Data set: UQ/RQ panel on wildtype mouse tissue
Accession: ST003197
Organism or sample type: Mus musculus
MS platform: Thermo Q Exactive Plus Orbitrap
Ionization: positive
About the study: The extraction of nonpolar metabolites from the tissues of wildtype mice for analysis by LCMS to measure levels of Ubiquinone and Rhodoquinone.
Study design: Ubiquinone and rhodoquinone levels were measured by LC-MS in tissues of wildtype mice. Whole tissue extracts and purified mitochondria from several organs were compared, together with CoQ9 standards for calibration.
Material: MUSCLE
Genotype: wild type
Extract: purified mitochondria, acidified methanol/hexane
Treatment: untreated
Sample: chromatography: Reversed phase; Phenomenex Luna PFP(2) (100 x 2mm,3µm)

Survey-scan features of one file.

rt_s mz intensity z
247 924.658 4.0e4 -
247 925.674 3.2e4 -
247 721.474 3.0e4 -
247 908.535 2.4e4 -
247 650.497 1.9e4 -
247 785.579 1.9e4 -
247 824.615 1.9e4 -
247 609.487 1.8e4 -
248 810.577 4.4e4 -
248 660.492 4.3e4 -
248 740.553 2.7e4 -
248 772.609 2.6e4 -
248 675.513 2.5e4 -
248 737.558 2.4e4 -
248 638.657 2.2e4 -
248 699.409 2.1e4 -
248 839.655 1.9e4 -
248 718.436 1.7e4 -
248 702.404 1.4e4 -
248 847.626 1.2e4 -
248 692.526 3.1e4 -
248 750.568 3.0e4 -
248 617.466 3.0e4 -
248 615.480 3.0e4 -
248 818.619 2.5e4 -
248 638.534 2.4e4 -
248 854.593 1.9e4 -
248 890.643 1.5e4 -
248 637.394 1.5e4 -
249 774.596 3.9e4 1
249 717.560 3.7e4 -
249 833.648 2.4e4 -
249 798.537 2.4e4 -
249 737.550 2.4e4 -
249 804.617 2.2e4 -
249 611.352 2.1e4 -
249 920.709 2.1e4 1
249 618.408 2.0e4 -
249 622.437 1.9e4 -
249 699.525 1.8e4 -
249 624.560 1.7e4 -
249 611.503 1.7e4 -
249 774.451 1.6e4 -
249 828.602 1.4e4 -
249 711.597 1.3e4 -
249 831.090 1.2e4 -
250 730.556 5.4e4 -
250 621.446 5.0e4 -
250 694.022 4.8e4 -
250 876.667 3.4e4 -
250 674.509 3.4e4 -
250 745.592 3.3e4 -
250 625.390 2.9e4 -
250 696.524 2.9e4 -
250 748.555 2.8e4 -
250 781.583 2.7e4 -
250 682.481 2.5e4 -
250 666.462 2.3e4 -
250 743.560 2.3e4 -
250 820.635 2.2e4 -
250 731.422 1.8e4 -
250 632.637 1.6e4 -
250 877.646 1.4e4 1
250 809.084 1.4e4 -
250 787.063 1.2e4 -
250 665.004 4.7e4 -
250 698.532 4.0e4 -
250 836.604 3.5e4 -
250 812.647 2.9e4 -
250 613.506 2.4e4 -
250 624.475 1.5e4 -
250 894.685 1.4e4 -
250 795.085 1.2e4 -
250 637.513 1.2e4 -
251 723.043 4.5e4 -
251 832.641 4.4e4 -
251 670.512 3.9e4 -
251 701.558 3.8e4 -
251 714.546 3.6e4 -
251 654.350 2.9e4 -
251 789.602 2.9e4 -
251 669.315 2.1e4 -
251 633.373 2.0e4 -
251 619.962 5.0e4 1
251 626.487 3.6e4 1
251 914.631 2.0e4 -
252 809.605 4.8e4 2
252 742.573 4.6e4 -
252 635.989 4.4e4 -
252 704.528 3.7e4 -
252 697.510 3.5e4 -
252 608.479 3.3e4 1
252 729.554 3.2e4 -
252 766.069 2.4e4 -
252 641.470 1.8e4 -
252 819.607 1.6e4 -
253 728.591 5.2e4 -
253 679.475 3.9e4 -
253 823.615 3.5e4 -
253 774.432 3.2e4 -
253 636.510 3.1e4 -
253 784.588 3.0e4 -
253 874.640 2.8e4 -
253 671.514 2.6e4 -
253 835.583 2.3e4 -
253 826.645 1.7e4 -
253 988.701 1.5e4 -
253 746.572 4.0e4 -
253 952.710 3.1e4 1
253 824.654 3.0e4 -
253 631.470 2.9e4 -
253 655.494 2.8e4 -
253 868.141 2.5e4 -
253 682.574 2.4e4 -
253 864.661 2.2e4 -
253 798.534 1.7e4 -
254 851.626 5.4e4 -
254 880.639 4.6e4 1
254 956.739 4.5e4 -
254 838.634 4.4e4 2
254 786.604 4.0e4 -
254 879.284 3.5e4 1
254 989.691 3.3e4 1
254 733.564 3.0e4 -
254 710.591 3.0e4 -
254 904.695 2.8e4 1
254 939.508 2.6e4 -
254 741.568 2.5e4 -
254 921.736 2.4e4 1
254 713.543 2.4e4 -
254 927.681 2.3e4 -
254 679.006 2.2e4 -
254 946.695 2.2e4 -
254 812.513 2.1e4 -
254 930.681 2.0e4 -
254 862.644 1.9e4 -
254 824.106 1.9e4 -
254 929.650 1.7e4 -
254 783.615 1.6e4 -
254 762.579 1.6e4 -
254 693.022 1.5e4 -
254 882.281 1.4e4 -
254 664.003 1.3e4 -
255 675.524 5.5e4 -
255 840.672 4.0e4 -
255 988.674 3.9e4 -
255 908.683 3.4e4 -
255 831.633 3.0e4 -
255 928.685 2.4e4 -
255 837.620 2.4e4 -
255 918.699 2.2e4 -
255 951.633 2.1e4 -
255 861.498 2.0e4 -
255 858.665 2.0e4 -
255 872.621 2.0e4 1
255 821.613 1.9e4 -
255 948.723 1.7e4 -
255 616.588 1.7e4 -
255 897.170 1.7e4 -
255 634.982 1.4e4 -
255 695.592 1.2e4 -
255 617.475 4.7e4 -
255 645.504 4.6e4 -
255 912.713 4.4e4 -
255 610.510 3.6e4 -
255 816.645 3.6e4 -
255 754.631 3.4e4 -
255 771.605 3.2e4 -
255 654.550 3.1e4 -
255 844.625 3.0e4 -
255 703.560 2.9e4 -
255 781.623 2.5e4 -
255 805.603 1.6e4 -
256 640.541 4.9e4 1
256 684.559 4.0e4 -
256 901.644 3.8e4 -
256 669.420 3.8e4 -
256 626.500 3.6e4 -
256 869.707 3.3e4 -
256 714.563 3.1e4 -
256 881.296 2.8e4 -
256 737.048 2.7e4 -
256 842.654 2.6e4 -
256 666.566 2.6e4 -
256 779.590 2.3e4 -
256 894.718 2.1e4 -
256 886.693 2.1e4 -
256 970.722 1.9e4 -
256 965.665 1.7e4 -
256 833.604 1.7e4 -
256 960.675 1.6e4 -
256 625.556 1.3e4 -
256 868.688 5.1e4 -
256 697.522 2.3e4 -
256 847.656 2.0e4 -
256 991.678 2.0e4 -
256 727.568 1.8e4 -
257 659.516 4.4e4 -
257 787.461 4.0e4 -
257 820.619 3.9e4 -
257 744.446 3.3e4 -
257 852.123 3.2e4 2
257 680.581 2.5e4 1
257 910.707 2.4e4 -
257 857.654 2.3e4 -
257 775.448 1.3e4 -
257 742.065 1.2e4 -
258 663.012 4.2e4 -
258 622.547 3.6e4 -
258 823.618 3.3e4 -
258 734.565 3.2e4 -
258 770.613 3.2e4 -
258 858.673 2.9e4 -
258 738.623 2.5e4 -
258 887.660 2.2e4 1
258 981.707 1.9e4 -
258 623.543 1.8e4 -
258 910.171 1.8e4 -
258 861.630 1.7e4 -
258 694.023 1.6e4 -
258 862.628 1.5e4 -
258 643.524 5.0e4 -
258 817.451 5.0e4 -
258 624.557 3.8e4 -
258 705.504 2.9e4 -
258 881.139 2.6e4 -
258 605.399 2.6e4 -
258 863.627 2.4e4 -
258 604.971 2.0e4 -
258 959.677 2.0e4 -
258 797.632 2.0e4 -
258 646.508 1.9e4 -
258 819.601 1.9e4 -
258 943.701 1.6e4 -
259 909.687 4.3e4 -
259 633.992 3.3e4 -
259 739.510 3.2e4 -
259 609.560 3.2e4 -
259 704.517 2.9e4 -
259 810.566 2.6e4 -
259 938.705 2.1e4 -
259 954.726 1.9e4 1
259 952.720 1.9e4 -
259 957.716 1.8e4 -
259 944.695 1.6e4 -
259 939.187 1.3e4 -
259 814.099 1.2e4 -
259 645.513 4.4e4 -
259 618.477 4.3e4 -
259 785.587 3.5e4 -
259 845.630 2.5e4 -
259 859.643 2.4e4 -
259 622.431 2.2e4 -
259 789.612 2.2e4 -
259 754.625 1.9e4 -
259 989.706 1.9e4 -
259 980.725 1.9e4 -
259 874.649 1.7e4 -
259 916.667 1.6e4 -
259 975.728 1.4e4 -
260 692.033 4.6e4 -
260 638.574 4.6e4 -
260 670.529 4.2e4 -
260 940.736 4.0e4 -
260 635.454 3.4e4 -
260 917.706 2.5e4 -
260 891.666 1.7e4 -
260 751.063 1.7e4 -
260 780.083 1.5e4 -
260 752.058 1.4e4 -
261 611.353 3.7e4 1
261 940.749 3.7e4 -
261 814.637 3.3e4 -
261 869.708 3.1e4 -
261 832.640 3.1e4 -
261 803.593 2.5e4 -
261 970.750 1.9e4 -
261 668.595 1.8e4 -
261 925.702 1.7e4 -
261 969.713 1.7e4 -
261 939.722 1.6e4 -
261 722.037 1.6e4 -
261 639.565 1.5e4 -
261 984.743 1.5e4 1
261 760.581 4.4e4 -
261 897.732 3.8e4 -
261 799.617 3.6e4 -
261 626.501 3.6e4 -
261 810.666 3.4e4 -
261 761.566 3.4e4 -
261 718.548 2.5e4 -
261 766.639 2.4e4 -
261 825.670 2.4e4 -
261 913.722 2.3e4 -
261 854.585 2.1e4 -
261 967.736 1.8e4 -
262 896.716 5.1e4 -
262 808.641 4.6e4 -
262 631.466 3.5e4 -
262 731.553 3.4e4 -
262 660.502 3.4e4 -
262 848.645 2.7e4 -
262 892.687 2.7e4 -
262 801.613 2.6e4 -
262 613.367 2.5e4 -
262 630.619 2.2e4 -
262 928.724 1.9e4 -
262 820.605 1.9e4 -
262 632.637 1.7e4 1
262 966.731 1.6e4 -
262 971.738 1.5e4 -
263 646.495 4.1e4 -
263 651.558 2.1e4 -
263 612.168 2.0e4 -
263 651.440 1.9e4 -
263 608.403 1.9e4 -
263 649.545 1.8e4 -
263 809.102 1.8e4 -
263 638.497 4.7e4 -
263 852.682 4.5e4 -
263 618.489 3.0e4 -
263 626.572 1.3e4 -
264 788.605 4.3e4 -
264 738.645 3.5e4 -
264 846.601 2.9e4 -
264 687.571 2.8e4 -
264 631.546 2.6e4 -
264 620.525 2.4e4 -
264 902.680 2.3e4 -
264 650.573 2.2e4 -
264 847.615 2.2e4 -
264 854.692 2.1e4 -
264 699.044 1.5e4 -
264 730.546 5.1e4 -
264 641.477 3.6e4 -
264 814.644 3.5e4 -
264 671.550 3.0e4 -
264 849.669 2.7e4 -
264 866.153 2.2e4 -
264 796.531 2.1e4 -
264 631.312 1.3e4 -
265 810.683 3.8e4 -
265 815.622 3.6e4 -
265 696.599 3.0e4 -
265 699.561 2.9e4 -
265 841.670 2.4e4 -
265 702.409 2.4e4 -
265 918.714 2.2e4 -
265 862.623 1.9e4 -
265 960.740 1.5e4 -
266 716.550 5.2e4 -
266 783.666 5.0e4 -
266 657.525 4.7e4 -
266 823.662 4.7e4 -
266 852.698 4.1e4 -
266 701.561 3.9e4 -
266 636.565 3.7e4 -
266 731.581 3.3e4 -
266 775.580 3.3e4 -
266 923.195 3.0e4 -
266 919.726 2.7e4 -
266 774.450 2.3e4 1
266 931.686 2.3e4 -
266 880.718 2.2e4 -
266 718.536 2.1e4 -
266 973.726 2.1e4 -
266 723.622 2.0e4 -
266 952.214 1.9e4 -
266 955.718 1.8e4 -
266 933.675 1.8e4 -
266 653.582 1.7e4 -
266 961.715 1.6e4 -
266 626.383 1.6e4 -
266 957.725 1.5e4 1
266 922.709 5.1e4 -
266 895.726 4.8e4 -
266 848.650 4.7e4 -
266 796.660 4.6e4 1
266 770.625 4.3e4 -
266 682.432 4.1e4 -
266 753.492 3.9e4 -
266 789.598 3.8e4 -
266 866.702 3.4e4 -
266 911.710 3.3e4 -
266 968.778 2.8e4 -
266 774.434 2.6e4 -
266 669.407 2.5e4 -
266 809.662 2.4e4 -
266 655.379 2.4e4 -
266 941.751 2.3e4 -
266 939.728 2.2e4 -
266 863.622 2.1e4 -
266 935.720 1.9e4 -
266 761.479 1.8e4 -
266 851.696 1.6e4 -
266 983.713 1.6e4 -
267 793.529 3.0e4 -
267 840.694 2.9e4 -
267 911.730 2.8e4 -
267 909.724 2.5e4 -
